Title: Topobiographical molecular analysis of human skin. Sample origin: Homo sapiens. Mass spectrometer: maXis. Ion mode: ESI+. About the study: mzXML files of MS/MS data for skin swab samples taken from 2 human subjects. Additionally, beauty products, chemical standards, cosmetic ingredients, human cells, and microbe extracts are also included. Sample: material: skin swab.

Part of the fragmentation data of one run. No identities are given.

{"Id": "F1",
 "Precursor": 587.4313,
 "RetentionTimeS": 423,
 "msms": [[133.0872, 999], [579.4048, 969], [578.9104, 779], [584.4704, 470], [197.2255, 382], [203.1296, 367], [308.7420, 367], [579.9152, 367], [120.0759, 353], [349.7651, 353], [537.7363, 338], [427.2312, 323], [109.0996, 308], [249.1509, 308], [275.1261, 308], [317.6931, 308], [393.7999, 308], [124.0825, 294]]}

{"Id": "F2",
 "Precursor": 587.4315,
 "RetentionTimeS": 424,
 "msms": [[587.4238, 999], [578.9101, 166], [133.0865, 99], [581.3874, 76], [581.8931, 54], [291.9399, 49], [579.4104, 49], [345.7685, 48], [439.2359, 46], [411.3348, 41], [113.1380, 38], [125.0967, 38], [166.0903, 38], [342.9829, 38], [124.0759, 37], [134.0896, 37], [219.2104, 37], [276.2684, 37]]}

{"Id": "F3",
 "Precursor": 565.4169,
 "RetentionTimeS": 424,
 "msms": [[565.4093, 999], [133.0860, 244], [556.9012, 194], [557.4016, 138], [333.1874, 118], [559.3635, 103], [563.3528, 76], [124.0817, 69], [305.7451, 69], [328.7518, 69], [560.3964, 64], [548.3972, 59], [299.1532, 57], [509.3439, 57], [177.1115, 54], [299.1860, 54], [459.7921, 54], [559.5623, 54]]}

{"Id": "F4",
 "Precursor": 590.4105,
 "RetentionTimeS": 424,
 "msms": [[587.4255, 999], [587.9235, 979], [590.4032, 815], [588.4231, 767], [578.9148, 468], [579.4071, 391], [581.3860, 367], [133.0843, 203], [177.1096, 183], [588.7579, 150], [579.9095, 145], [253.9882, 140], [411.3696, 140], [333.1877, 135], [89.0625, 130], [295.6886, 130], [535.3925, 130], [398.3622, 125]]}

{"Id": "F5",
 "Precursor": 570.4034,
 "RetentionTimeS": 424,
 "msms": [[567.8914, 999], [568.3912, 488], [568.8904, 244], [559.8738, 180], [560.3735, 163], [333.1983, 121], [472.2793, 112], [559.3740, 95], [329.3036, 93], [102.0670, 84], [566.9154, 81], [254.1403, 70], [263.1406, 70], [362.7259, 70], [409.2206, 67], [464.2621, 67], [117.0883, 65], [225.1133, 65]]}

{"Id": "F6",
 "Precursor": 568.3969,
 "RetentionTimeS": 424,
 "msms": [[568.3894, 999], [565.9123, 737], [566.4155, 577], [565.4097, 524], [556.8971, 290], [557.4021, 185], [560.3779, 151], [557.8963, 148], [559.3690, 142], [133.0847, 120], [559.8712, 102], [566.3367, 93], [440.2490, 89], [457.3143, 86], [565.8205, 86], [545.8535, 83], [117.0911, 80], [299.1619, 74]]}

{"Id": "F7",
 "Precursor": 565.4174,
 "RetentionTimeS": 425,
 "msms": [[565.4103, 999], [556.8952, 170], [559.8824, 144], [557.3990, 96], [559.3790, 93], [557.9052, 69], [365.1322, 56], [459.2764, 55], [133.0871, 53], [377.2137, 44], [563.3572, 44], [249.1510, 39], [232.1324, 35], [548.3684, 33], [102.0701, 32], [155.0944, 32], [178.1148, 32], [233.0177, 32]]}

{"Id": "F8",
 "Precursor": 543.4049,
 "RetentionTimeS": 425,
 "msms": [[543.3970, 999], [534.8850, 270], [133.0841, 126], [535.3870, 120], [535.8827, 106], [537.3664, 79], [536.8948, 72], [537.8651, 72], [437.7704, 66], [177.1138, 57], [111.0730, 55], [437.2740, 55], [489.4934, 42], [540.4465, 42], [541.4520, 41], [374.2704, 37], [502.3727, 37], [536.3958, 37]]}

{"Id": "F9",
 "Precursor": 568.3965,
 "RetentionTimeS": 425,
 "msms": [[568.3884, 999], [565.4080, 924], [565.9103, 807], [566.4110, 614], [556.8940, 395], [557.3959, 315], [559.3696, 214], [559.8646, 208], [177.1078, 187], [427.3012, 160], [124.0786, 134], [461.7626, 134], [290.1457, 128], [394.3684, 123], [451.2927, 123], [492.2508, 123], [556.9880, 123], [282.2720, 118]]}

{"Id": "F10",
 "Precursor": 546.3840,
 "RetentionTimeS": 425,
 "msms": [[543.8942, 999], [543.3980, 737], [534.8804, 458], [544.3986, 353], [537.3573, 256], [535.3842, 239], [535.8838, 199], [537.8633, 154], [285.2735, 108], [177.1128, 100], [329.3014, 83], [190.1180, 80], [437.2779, 74], [131.0702, 71], [219.1204, 71], [464.2493, 71], [305.7660, 68], [320.1715, 68]]}

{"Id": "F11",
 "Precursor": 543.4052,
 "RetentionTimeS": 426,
 "msms": [[534.8820, 999], [535.3865, 851], [537.3613, 576], [535.8843, 493], [537.8574, 174], [133.0847, 135], [227.1245, 127], [503.8445, 122], [523.3396, 122], [372.2809, 118], [251.9834, 113], [527.3880, 113], [289.1172, 109], [428.2725, 109], [436.7903, 109], [493.3412, 109], [512.3098, 109], [523.3896, 109]]}

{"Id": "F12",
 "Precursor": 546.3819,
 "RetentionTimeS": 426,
 "msms": [[546.3756, 999], [543.8976, 805], [534.8827, 777], [543.3972, 735], [535.8881, 481], [544.3976, 462], [535.3881, 393], [537.3532, 282], [133.0857, 180], [267.2135, 166], [537.8672, 153], [111.0709, 143], [171.0983, 143], [308.2254, 139], [527.3583, 139], [106.0766, 134], [227.1224, 134], [507.2643, 134]]}

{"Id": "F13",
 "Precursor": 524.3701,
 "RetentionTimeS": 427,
 "msms": [[521.3835, 999], [521.8853, 771], [512.8730, 536], [513.3684, 394], [515.3488, 394], [522.3853, 297], [513.8653, 247], [133.0851, 129], [515.8472, 113], [177.1100, 99], [516.3496, 91], [327.7542, 75], [406.2372, 71], [333.1911, 67], [514.3738, 67], [514.5984, 67], [522.2216, 67], [298.1862, 65]]}

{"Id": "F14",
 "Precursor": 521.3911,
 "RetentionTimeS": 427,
 "msms": [[512.8681, 999], [513.3725, 636], [515.3463, 468], [513.8730, 363], [515.8513, 271], [285.2824, 152], [177.1103, 124], [133.0826, 121], [378.2234, 108], [417.2336, 100], [284.1357, 76], [308.2185, 71], [516.3575, 71], [337.1063, 68], [221.1359, 66], [271.2227, 66], [464.7852, 66], [289.1661, 63]]}

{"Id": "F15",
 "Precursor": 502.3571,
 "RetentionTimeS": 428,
 "msms": [[490.8552, 999], [499.3688, 890], [493.3319, 578], [499.8693, 563], [491.3579, 508], [500.3720, 404], [493.8350, 384], [133.0847, 251], [491.8550, 216], [285.2763, 137], [384.2333, 133], [177.1088, 127], [232.1204, 105], [295.6956, 103], [395.2211, 94], [286.2846, 92], [197.2221, 89], [265.1684, 87]]}

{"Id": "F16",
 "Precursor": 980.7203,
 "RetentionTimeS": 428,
 "msms": [[980.7075, 999], [175.1108, 83], [740.1719, 83], [669.4609, 77], [964.6863, 74], [267.1973, 71], [753.4395, 71], [221.1211, 63], [289.0835, 63], [239.2347, 60], [685.8463, 60], [215.0243, 57], [648.7640, 57], [230.0290, 54], [468.1645, 54], [498.2462, 54], [507.3942, 54], [527.0027, 54]]}

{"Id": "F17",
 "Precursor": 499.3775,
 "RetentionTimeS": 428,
 "msms": [[499.3707, 999], [490.8587, 603], [491.3618, 419], [493.3360, 229], [493.8370, 168], [491.8605, 121], [494.3524, 106], [392.7442, 70], [285.2763, 69], [243.1551, 67], [154.0786, 62], [492.3593, 56], [482.3796, 54], [133.0835, 52], [481.2591, 48], [393.2576, 47], [177.0914, 45], [221.1402, 45]]}

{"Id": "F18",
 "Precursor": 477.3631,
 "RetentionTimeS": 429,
 "msms": [[468.8437, 999], [477.3578, 669], [469.3450, 438], [471.3217, 415], [471.8207, 211], [469.8475, 123], [460.3307, 120], [177.1097, 111], [373.2166, 91], [370.7290, 89], [199.1267, 61], [213.1132, 59], [371.2301, 59], [117.0897, 55], [285.2768, 55], [102.0666, 52], [470.8505, 47], [133.0835, 44]]}

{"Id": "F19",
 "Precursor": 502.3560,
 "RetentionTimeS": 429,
 "msms": [[499.3676, 999], [499.8710, 715], [493.3335, 693], [491.3562, 683], [490.8565, 637], [491.8626, 430], [133.0845, 290], [482.3807, 274], [493.8377, 264], [500.3224, 259], [492.8581, 212], [177.1093, 207], [500.3771, 202], [177.0902, 191], [483.4817, 155], [286.2880, 145], [296.2018, 145], [393.2482, 140]]}

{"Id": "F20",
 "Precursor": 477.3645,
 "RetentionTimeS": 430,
 "msms": [[468.8442, 999], [469.3481, 605], [471.3227, 582], [469.8438, 256], [470.3491, 212], [133.0849, 184], [471.8237, 164], [472.3263, 162], [373.2079, 144], [362.2225, 101], [425.3312, 84], [370.7329, 76], [461.3364, 69], [460.3241, 66], [371.2329, 61], [460.8315, 60], [474.3235, 60], [371.2652, 55]]}

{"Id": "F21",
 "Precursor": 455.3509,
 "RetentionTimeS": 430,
 "msms": [[446.8314, 999], [449.3082, 699], [455.3451, 659], [447.3293, 423], [449.8099, 319], [447.8338, 255], [325.2873, 202], [340.2104, 131], [349.2188, 107], [351.2017, 105], [285.2722, 101], [341.2173, 101], [348.7209, 91], [450.3091, 87], [133.0855, 75], [438.8308, 73], [453.3449, 67], [333.1901, 61]]}

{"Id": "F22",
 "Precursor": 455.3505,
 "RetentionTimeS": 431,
 "msms": [[446.8318, 999], [447.3332, 434], [455.3461, 419], [449.3087, 374], [449.8130, 165], [447.8258, 159], [351.1992, 136], [254.1403, 98], [340.2093, 92], [286.2081, 87], [438.8258, 82], [348.7193, 74], [352.1998, 67], [133.0863, 64], [450.3069, 64], [308.2220, 63], [453.3246, 61], [245.2287, 59]]}

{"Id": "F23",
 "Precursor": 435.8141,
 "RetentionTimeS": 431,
 "msms": [[427.2968, 999], [435.8082, 481], [424.8136, 455], [427.7952, 435], [425.3188, 350], [329.1863, 277], [428.2992, 231], [318.1933, 221], [433.3293, 175], [199.1223, 152], [318.6912, 148], [221.1338, 142], [425.8247, 132], [416.8005, 129], [326.7125, 125], [197.2251, 122], [177.1094, 115], [433.8253, 112]]}

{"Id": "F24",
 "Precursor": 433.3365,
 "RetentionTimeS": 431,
 "msms": [[427.2965, 999], [425.3152, 777], [424.8187, 670], [427.7952, 248], [329.1848, 242], [416.8040, 197], [428.2975, 193], [318.1895, 142], [326.7017, 135], [397.3394, 129], [425.8110, 119], [416.3114, 106], [254.1450, 100], [318.6921, 90], [431.3331, 90], [419.3332, 87], [102.0630, 84], [133.0866, 84]]}

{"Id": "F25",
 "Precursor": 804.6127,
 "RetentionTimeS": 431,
 "msms": [[804.6060, 999], [788.5878, 116], [787.5696, 92], [177.1128, 67], [133.0832, 55], [591.3625, 55], [97.1015, 36], [161.1140, 35], [567.4774, 33], [131.0840, 32], [417.3488, 32], [767.6292, 31], [149.0950, 29], [211.1327, 28], [491.3121, 28], [772.4566, 28], [267.1843, 27], [109.0271, 25]]}

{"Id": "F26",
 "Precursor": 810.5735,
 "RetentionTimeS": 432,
 "msms": [[810.5620, 999], [806.6072, 195], [789.5877, 74], [807.6063, 70], [483.3464, 59], [451.7321, 53], [134.0896, 51], [790.5692, 49], [431.3094, 45], [554.9957, 44], [771.9644, 44], [251.1521, 40], [265.1278, 40], [296.2256, 40], [500.2316, 40], [782.9294, 40], [189.1597, 38], [202.1335, 38]]}

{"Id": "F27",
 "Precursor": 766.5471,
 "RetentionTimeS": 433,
 "msms": [[766.5357, 999], [762.5832, 107], [763.5767, 58], [745.5593, 52], [185.1292, 38], [667.6566, 35], [482.0925, 34], [537.0087, 34], [623.4380, 34], [223.1371, 32], [632.3305, 32], [746.5623, 32], [179.1326, 31], [371.2727, 31], [428.9798, 31], [680.0687, 31], [681.3966, 31], [762.7728, 31]]}

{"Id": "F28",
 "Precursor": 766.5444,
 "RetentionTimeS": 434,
 "msms": [[766.5391, 999], [762.5826, 164], [763.5874, 97], [133.0878, 55], [746.5609, 47], [309.1895, 41], [366.2332, 41], [764.4885, 40], [529.3970, 36], [729.3344, 36], [509.1243, 34], [155.0920, 33], [616.0535, 32], [360.1822, 31], [221.1450, 29], [369.2375, 29], [204.0745, 28], [260.0377, 28]]}

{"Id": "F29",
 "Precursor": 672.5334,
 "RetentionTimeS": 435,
 "msms": [[672.5253, 999], [655.5007, 342], [133.0870, 127], [657.5016, 117], [285.2816, 112], [177.1124, 104], [265.1706, 88], [459.2708, 88], [309.1931, 86], [254.1341, 75], [267.1648, 75], [669.4165, 73], [163.1492, 70], [353.2253, 70], [139.0734, 65], [217.1138, 65], [325.2037, 62], [656.5009, 62]]}

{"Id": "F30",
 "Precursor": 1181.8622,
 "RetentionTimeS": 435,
 "msms": [[411.3606, 999], [591.4263, 899], [592.4281, 358], [412.3631, 354], [393.3615, 142], [432.2887, 104], [95.0824, 96], [658.1968, 96], [273.1874, 92], [647.2002, 92], [303.1885, 87], [187.1037, 83], [595.3858, 83], [892.5268, 83], [221.1369, 79], [470.3049, 79], [480.2085, 79], [593.4207, 75]]}

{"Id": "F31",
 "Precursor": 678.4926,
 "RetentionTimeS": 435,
 "msms": [[678.4846, 999], [365.1344, 245], [337.1035, 83], [658.5005, 80], [287.1631, 78], [366.1422, 76], [674.5223, 68], [367.1491, 66], [675.5323, 66], [657.5035, 63], [177.1133, 59], [243.0567, 59], [413.2726, 55], [269.1180, 51], [307.2104, 51], [322.1382, 51], [531.3473, 51], [145.0971, 49]]}

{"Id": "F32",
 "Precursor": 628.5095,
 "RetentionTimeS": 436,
 "msms": [[611.4698, 999], [415.2520, 289], [133.0843, 250], [221.1352, 224], [395.3640, 217], [612.4711, 204], [177.1583, 184], [144.0692, 164], [157.0840, 158], [625.4747, 158], [469.3523, 151], [613.3792, 151], [145.1019, 145], [189.0312, 145], [254.0547, 145], [511.2706, 145], [121.0999, 138], [183.1408, 138]]}

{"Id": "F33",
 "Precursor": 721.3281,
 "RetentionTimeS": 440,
 "msms": [[721.3214, 999], [177.0897, 155], [105.0319, 151], [719.4507, 140], [178.0937, 129], [319.1728, 104], [718.4897, 97], [399.1883, 93], [674.0522, 93], [383.2939, 90], [188.1031, 86], [377.2819, 86], [558.3123, 86], [718.3790, 83], [279.1544, 79], [318.1471, 79], [459.3789, 79], [115.0792, 75]]}

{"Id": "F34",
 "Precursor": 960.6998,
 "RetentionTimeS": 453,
 "msms": [[960.6877, 999], [309.2758, 586], [310.2797, 180], [262.1934, 103], [826.4478, 92], [177.1107, 88], [365.1440, 88], [336.0995, 80], [944.6536, 80], [225.1342, 77], [236.8758, 77], [312.1892, 77], [337.3070, 77], [779.5453, 77], [139.1038, 73], [957.5858, 69], [291.1535, 50], [943.6589, 50]]}

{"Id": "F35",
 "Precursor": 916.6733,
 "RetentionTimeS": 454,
 "msms": [[309.2773, 999], [677.9790, 438], [789.9875, 418], [310.2803, 203], [341.9395, 152], [321.9291, 146], [250.9133, 137], [229.9210, 119], [247.9354, 119], [565.9634, 104], [657.9575, 98], [790.9830, 89], [451.9574, 86], [453.9558, 86], [353.2953, 83], [675.9703, 83], [595.5166, 78], [331.9861, 75]]}

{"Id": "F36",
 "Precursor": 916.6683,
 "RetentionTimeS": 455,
 "msms": [[916.6552, 999], [309.2785, 802], [789.9868, 483], [310.2811, 270], [677.9725, 240], [321.9281, 210], [413.9330, 191], [453.9531, 155], [899.6208, 155], [900.6295, 151], [565.9582, 148], [247.9309, 145], [545.9624, 145], [248.9127, 131], [431.9454, 128], [250.9104, 118], [563.9658, 108], [433.9465, 102]]}

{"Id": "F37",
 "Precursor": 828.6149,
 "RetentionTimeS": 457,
 "msms": [[828.6028, 999], [309.2782, 892], [310.2795, 159], [811.5620, 154], [826.5803, 116], [825.5715, 107], [812.5823, 97], [173.1543, 88], [471.3404, 88], [596.3262, 88], [311.2861, 85], [133.0864, 76], [456.3500, 69], [500.1563, 69], [185.1292, 64], [486.8098, 62], [155.1292, 59], [298.7393, 57]]}

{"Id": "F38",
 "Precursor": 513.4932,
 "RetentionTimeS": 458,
 "msms": [[239.2362, 999], [257.2448, 735], [258.2488, 179], [510.3520, 154], [221.2301, 151], [240.2365, 118], [453.3333, 116], [275.2560, 111], [454.3440, 101], [110.1044, 96], [123.1159, 96], [149.1314, 91], [203.1455, 88], [109.0984, 83], [511.3472, 81], [495.3459, 73], [105.0369, 70], [169.2026, 68]]}

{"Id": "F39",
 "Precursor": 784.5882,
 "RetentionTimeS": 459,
 "msms": [[309.2777, 999], [784.5796, 827], [310.2795, 309], [311.2887, 129], [769.5552, 104], [133.0809, 99], [781.5046, 99], [767.5514, 85], [121.1007, 77], [768.5562, 77], [97.1093, 71], [424.2165, 71], [95.0824, 68], [109.1039, 63], [197.0554, 63], [161.0937, 60], [177.1148, 60], [781.3950, 60]]}

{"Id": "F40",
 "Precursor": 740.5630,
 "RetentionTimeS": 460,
 "msms": [[740.5527, 999], [309.2786, 624], [723.5232, 226], [310.2827, 159], [175.1291, 132], [233.1738, 132], [231.1927, 125], [724.5257, 118], [425.3147, 105], [347.2766, 101], [405.3180, 98], [99.0804, 95], [173.1510, 95], [386.3203, 91], [133.0896, 88], [216.1687, 84], [265.1737, 81], [169.1198, 78]]}

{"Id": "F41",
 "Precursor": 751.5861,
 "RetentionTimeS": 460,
 "msms": [[365.1365, 999], [173.1499, 693], [231.1978, 466], [117.0908, 453], [749.5433, 440], [311.2276, 413], [731.4946, 386], [175.1315, 360], [749.4941, 346], [555.3148, 333], [723.4030, 333], [99.0467, 320], [672.1696, 320], [188.1059, 306], [214.1478, 306], [415.2273, 306], [748.4075, 306], [530.7841, 293]]}

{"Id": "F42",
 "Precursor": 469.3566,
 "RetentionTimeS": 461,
 "msms": [[157.0879, 999], [453.3346, 759], [239.2361, 699], [467.7819, 699], [213.1094, 679], [425.3417, 679], [451.3100, 579], [437.3632, 540], [109.0997, 520], [240.1459, 500], [428.3543, 479], [467.3538, 479], [102.0610, 459], [105.0705, 459], [326.3593, 459], [145.0972, 440], [422.3494, 440], [195.1623, 420]]}

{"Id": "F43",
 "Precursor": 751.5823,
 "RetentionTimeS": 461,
 "msms": [[751.5716, 999], [173.1544, 166], [117.0900, 132], [115.1116, 126], [745.5530, 112], [749.5080, 100], [175.1288, 97], [447.3485, 77], [109.0935, 72], [743.0585, 72], [231.1954, 69], [105.0696, 66], [127.1465, 66], [191.1035, 66], [284.2263, 66], [367.2656, 66], [486.3450, 66], [516.8425, 66]]}

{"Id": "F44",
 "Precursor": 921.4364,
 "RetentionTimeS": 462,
 "msms": [[677.9769, 999], [789.9860, 922], [565.9647, 768], [321.9286, 597], [247.9311, 511], [453.9485, 506], [921.4236, 493], [790.9830, 461], [454.9370, 402], [431.9475, 348], [177.0910, 307], [433.9415, 298], [678.9860, 294], [319.9315, 280], [256.9679, 271], [675.9764, 267], [362.9238, 253], [229.9231, 230]]}

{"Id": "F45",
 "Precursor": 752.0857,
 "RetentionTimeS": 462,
 "msms": [[173.1513, 999], [743.5549, 646], [365.1359, 632], [115.1124, 617], [159.1390, 617], [115.0749, 588], [750.4247, 543], [349.2599, 529], [309.2420, 411], [750.5057, 397], [97.1054, 382], [488.3507, 367], [744.0681, 367], [173.1275, 353], [415.3326, 353], [731.5859, 353], [257.1922, 338], [521.8126, 338]]}

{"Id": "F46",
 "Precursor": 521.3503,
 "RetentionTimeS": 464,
 "msms": [[521.3450, 999], [313.2748, 301], [483.3628, 236], [245.1371, 154], [519.3219, 150], [314.2748, 132], [484.3686, 122], [189.1089, 115], [309.2746, 115], [215.1381, 111], [227.1286, 97], [117.0691, 93], [181.0831, 90], [519.3635, 90], [151.0972, 86], [240.1151, 86], [171.0983, 82], [209.0780, 79]]}

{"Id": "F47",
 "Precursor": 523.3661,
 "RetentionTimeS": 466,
 "msms": [[523.3597, 999], [521.3445, 161], [309.2745, 130], [521.2103, 93], [310.2821, 61], [131.0863, 34], [520.4421, 31], [504.3865, 30], [127.1510, 27], [179.1141, 26], [255.0764, 26], [267.0934, 26], [161.1292, 25], [223.1194, 25], [265.1410, 24], [373.2215, 24], [105.0686, 23], [106.0316, 23]]}

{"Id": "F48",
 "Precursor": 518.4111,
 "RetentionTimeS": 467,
 "msms": [[245.1372, 999], [313.2739, 958], [227.1277, 884], [483.3665, 442], [314.2760, 259], [484.3742, 259], [177.0879, 208], [178.0937, 157], [228.1288, 157], [309.2745, 147], [123.1175, 122], [189.1110, 112], [109.0976, 106], [481.3524, 106], [171.1013, 86], [503.3944, 86], [95.0856, 83], [149.1023, 83]]}

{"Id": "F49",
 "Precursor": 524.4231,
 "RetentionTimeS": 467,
 "msms": [[479.3902, 999], [521.2155, 363], [521.3416, 293], [522.3453, 293], [211.0980, 252], [522.2123, 252], [218.1639, 212], [253.1367, 212], [125.0990, 202], [205.1106, 202], [245.1473, 202], [312.1682, 202], [410.8352, 202], [522.6031, 202], [113.1317, 192], [300.2842, 192], [447.4031, 192], [507.4063, 182]]}

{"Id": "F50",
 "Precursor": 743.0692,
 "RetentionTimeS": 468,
 "msms": [[173.1532, 999], [231.1921, 359], [272.1992, 359], [117.0888, 343], [175.1297, 259], [463.3644, 259], [365.1395, 252], [159.1380, 214], [171.1087, 198], [349.2544, 198], [233.1693, 191], [255.1525, 191], [298.7429, 191], [333.1973, 191], [424.3271, 191], [133.0855, 183], [203.0902, 183], [337.7746, 183]]}

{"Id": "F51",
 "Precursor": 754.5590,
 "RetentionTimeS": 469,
 "msms": [[752.0731, 999], [751.5718, 810], [754.5477, 724], [752.5714, 551], [173.1526, 224], [743.0670, 123], [117.0903, 120], [115.1128, 97], [174.1584, 86], [102.0992, 75], [231.1942, 75], [175.1326, 71], [744.0543, 69], [327.7569, 67], [369.2566, 63], [744.5620, 63], [751.0870, 60], [752.4681, 56]]}

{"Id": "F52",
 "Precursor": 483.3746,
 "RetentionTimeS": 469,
 "msms": [[227.1283, 999], [171.1018, 957], [239.2375, 872], [125.0968, 702], [435.3690, 637], [95.0824, 531], [146.0975, 531], [125.1368, 489], [326.2802, 489], [301.1805, 467], [240.1550, 446], [334.1705, 446], [135.0768, 425], [148.1110, 425], [172.1088, 425], [183.1328, 425], [285.2696, 425], [445.3742, 425]]}

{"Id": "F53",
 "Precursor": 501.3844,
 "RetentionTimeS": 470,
 "msms": [[483.3690, 999], [227.1261, 819], [245.1381, 541], [313.2706, 510], [484.3650, 453], [314.2705, 260], [481.3466, 161], [243.1208, 148], [95.0850, 130], [228.1323, 117], [485.3672, 104], [239.2346, 91], [246.1460, 91], [482.3509, 91], [171.0988, 86], [189.1137, 81], [467.3690, 81], [109.1039, 78]]}

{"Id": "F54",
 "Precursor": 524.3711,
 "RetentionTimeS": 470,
 "msms": [[521.3403, 999], [522.3456, 578], [521.2202, 460], [522.2220, 451], [509.3999, 304], [315.2848, 235], [163.1138, 225], [232.0811, 225], [235.9038, 225], [293.1712, 225], [428.3461, 225], [133.1017, 206], [239.1979, 206], [310.2779, 206], [395.2260, 206], [108.0453, 196], [152.0812, 196], [227.1255, 196]]}

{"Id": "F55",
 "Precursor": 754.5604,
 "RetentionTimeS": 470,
 "msms": [[752.0722, 999], [751.5701, 590], [754.5523, 587], [752.5796, 387], [115.1103, 175], [117.0924, 93], [173.1515, 92], [174.1525, 62], [233.1741, 57], [371.2641, 48], [308.2430, 43], [227.1255, 41], [301.2152, 41], [746.0302, 40], [365.1323, 39], [752.5077, 39], [752.9924, 32], [101.0944, 31]]}

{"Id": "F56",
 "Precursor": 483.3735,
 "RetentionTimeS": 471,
 "msms": [[227.1262, 999], [436.3681, 848], [189.1097, 660], [437.3695, 660], [239.1445, 622], [125.1035, 584], [480.3944, 490], [329.3100, 471], [141.1113, 452], [446.3065, 452], [171.1015, 433], [285.2766, 433], [466.3813, 433], [228.1292, 415], [356.8735, 415], [446.1007, 415], [464.3998, 415], [303.2926, 396]]}

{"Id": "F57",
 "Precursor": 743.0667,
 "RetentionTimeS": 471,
 "msms": [[173.1532, 999], [231.1933, 939], [270.2214, 922], [117.0907, 603], [298.7410, 525], [330.7428, 422], [233.1740, 396], [356.7782, 387], [269.7157, 370], [414.8262, 370], [301.2153, 353], [115.1090, 327], [386.7988, 319], [463.3721, 284], [214.1537, 267], [133.0866, 224], [278.7295, 224], [327.7472, 224]]}

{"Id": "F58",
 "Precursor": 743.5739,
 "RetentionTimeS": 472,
 "msms": [[173.1510, 999], [233.1709, 564], [231.1924, 441], [347.2744, 358], [115.1103, 329], [327.7651, 276], [243.1729, 270], [269.7181, 253], [481.8734, 235], [356.7831, 229], [405.3209, 217], [117.0925, 206], [232.1983, 200], [177.1107, 176], [290.2396, 170], [301.2231, 164], [174.1607, 153], [740.5005, 153]]}

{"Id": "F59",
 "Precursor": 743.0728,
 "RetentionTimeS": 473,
 "msms": [[173.1510, 999], [231.1920, 690], [117.0887, 565], [269.7172, 552], [233.1760, 427], [175.1358, 388], [327.7582, 381], [115.1108, 335], [289.2360, 315], [405.3221, 315], [371.2417, 283], [298.7416, 269], [174.1509, 256], [741.5250, 243], [347.2794, 237], [356.7790, 237], [395.3107, 230], [429.2798, 224]]}

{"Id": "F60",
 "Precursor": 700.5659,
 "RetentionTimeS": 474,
 "msms": [[700.5566, 999], [377.1944, 121], [337.1033, 100], [164.0798, 93], [187.0654, 93], [163.0810, 86], [271.1241, 86], [321.1967, 78], [689.8687, 78], [165.0899, 75], [185.1398, 75], [263.0566, 75], [328.2760, 75], [381.3187, 75], [623.8445, 75], [265.1700, 71], [371.1000, 71], [661.4749, 71]]}

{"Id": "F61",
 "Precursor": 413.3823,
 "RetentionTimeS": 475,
 "msms": [[395.3636, 999], [396.3693, 189], [411.3308, 183], [133.0999, 162], [120.0882, 155], [353.3299, 121], [231.1694, 107], [396.4281, 103], [259.2035, 100], [161.1517, 90], [315.2775, 90], [159.1153, 86], [119.0976, 83], [173.1307, 83], [297.2462, 79], [177.1212, 76], [287.2642, 76], [163.1441, 72]]}

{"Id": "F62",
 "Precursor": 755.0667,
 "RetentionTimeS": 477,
 "msms": [[752.0754, 999], [751.5720, 548], [752.5767, 438], [753.0751, 219], [173.1530, 210], [231.1966, 79], [233.1718, 77], [117.0901, 71], [175.1332, 61], [744.0677, 58], [115.1115, 53], [743.0582, 49], [744.5645, 39], [270.2249, 36], [743.5595, 36], [269.2486, 34], [311.2254, 34], [750.9143, 34]]}

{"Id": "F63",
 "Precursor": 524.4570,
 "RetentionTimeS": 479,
 "msms": [[507.4243, 999], [508.4323, 235], [283.1725, 210], [524.4496, 182], [509.4398, 161], [522.2175, 137], [521.3428, 102], [522.3398, 102], [357.3391, 98], [221.1349, 95], [358.3418, 88], [177.1105, 84], [225.2633, 84], [266.1713, 84], [272.1960, 84], [379.2294, 84], [307.1548, 81], [314.3069, 77]]}

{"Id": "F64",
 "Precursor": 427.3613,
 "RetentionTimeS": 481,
 "msms": [[205.1962, 999], [413.3331, 804], [121.1014, 784], [425.3560, 725], [386.2340, 607], [149.1324, 549], [217.1987, 549], [119.0858, 470], [222.1876, 470], [129.0726, 451], [193.1177, 451], [386.4255, 451], [173.1012, 431], [235.1699, 431], [281.2241, 431], [133.0969, 411], [219.2074, 411], [425.2856, 411]]}

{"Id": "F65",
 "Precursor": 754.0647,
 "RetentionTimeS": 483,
 "msms": [[751.5722, 999], [752.0739, 740], [173.1525, 135], [115.1116, 91], [117.0915, 76], [231.1943, 70], [233.1721, 39], [743.5610, 37], [744.0690, 37], [371.2347, 33], [175.1332, 31], [174.1575, 30], [429.2776, 29], [291.2134, 27], [337.1054, 23], [116.1128, 22], [365.1305, 21], [659.4777, 21]]}

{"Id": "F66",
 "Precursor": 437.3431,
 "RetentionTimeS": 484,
 "msms": [[437.3403, 999], [195.1260, 122], [213.1654, 119], [135.1127, 113], [239.1792, 93], [391.3373, 93], [199.1111, 90], [435.2200, 74], [435.3314, 74], [150.0968, 68], [95.0824, 64], [111.0772, 64], [183.2107, 64], [227.1343, 64], [402.3482, 64], [122.1040, 61], [133.0992, 61], [173.1295, 61]]}

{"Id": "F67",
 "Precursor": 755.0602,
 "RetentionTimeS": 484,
 "msms": [[752.0758, 999], [751.5717, 758], [752.5750, 572], [755.0541, 425], [753.0805, 242], [173.1535, 143], [117.0894, 115], [115.1115, 76], [175.1304, 65], [174.1539, 61], [231.1935, 61], [289.2358, 60], [743.5558, 50], [753.5129, 37], [159.1354, 35], [753.4465, 34], [233.1720, 29], [371.2459, 29]]}

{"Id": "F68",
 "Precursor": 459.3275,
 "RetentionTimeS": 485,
 "msms": [[459.3221, 999], [415.3525, 123], [116.0666, 98], [154.0958, 77], [188.0676, 77], [399.2477, 74], [110.0674, 70], [158.9660, 70], [179.9824, 70], [380.3257, 70], [457.3611, 70], [229.1523, 67], [233.1513, 67], [423.3542, 67], [428.2635, 67], [153.0871, 63], [457.3104, 60], [456.3898, 56]]}

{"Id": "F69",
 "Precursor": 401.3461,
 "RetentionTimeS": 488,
 "msms": [[291.2661, 999], [135.1184, 278], [365.3304, 278], [142.0740, 257], [194.1165, 247], [224.1598, 237], [292.2679, 237], [133.0992, 226], [134.0666, 226], [185.1507, 226], [263.1536, 226], [175.1095, 216], [110.0695, 206], [173.1327, 206], [335.3199, 206], [398.4496, 206], [157.0965, 196], [381.3190, 196]]}

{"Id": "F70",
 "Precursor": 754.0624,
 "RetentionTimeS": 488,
 "msms": [[751.5726, 999], [752.0742, 805], [173.1519, 105], [117.0898, 73], [115.1113, 62], [233.1733, 36], [231.1935, 33], [175.1304, 32], [743.0602, 31], [743.5587, 31], [174.1572, 21], [298.7414, 21], [347.2738, 20]]}

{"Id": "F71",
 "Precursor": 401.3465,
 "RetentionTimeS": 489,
 "msms": [[291.2664, 999], [382.3459, 620], [381.3380, 568], [399.3162, 551], [383.3291, 482], [151.1093, 465], [399.3653, 465], [95.0824, 431], [135.1150, 431], [117.0689, 413], [117.0883, 413], [152.1007, 396], [160.0833, 396], [143.0876, 379], [146.0662, 379], [161.0961, 379], [263.2405, 379], [137.0945, 362]]}

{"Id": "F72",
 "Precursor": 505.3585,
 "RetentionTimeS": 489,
 "msms": [[309.2764, 999], [199.1389, 874], [191.1061, 843], [287.1900, 843], [260.1401, 812], [225.1281, 718], [485.3804, 718], [115.1153, 687], [485.8070, 687], [482.8826, 656], [191.0594, 625], [325.1999, 625], [192.0995, 593], [401.3318, 593], [458.3707, 593], [463.3626, 437], [467.3680, 406]]}

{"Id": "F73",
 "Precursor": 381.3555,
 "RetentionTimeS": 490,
 "msms": [[381.3503, 999], [133.0988, 160], [275.2704, 140], [159.1159, 138], [255.2115, 119], [147.1154, 108], [105.0683, 99], [227.1842, 97], [261.2554, 97], [126.1329, 86], [109.0987, 81], [131.0866, 79], [287.2779, 77], [134.1050, 70], [241.1963, 68], [145.1015, 66], [123.1145, 61], [247.2436, 55]]}

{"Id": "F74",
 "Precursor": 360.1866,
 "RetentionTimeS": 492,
 "msms": [[163.0744, 999], [105.0322, 429], [106.0342, 104], [149.0227, 70], [120.9927, 67], [299.8844, 61], [253.1745, 58], [164.0769, 46]]}
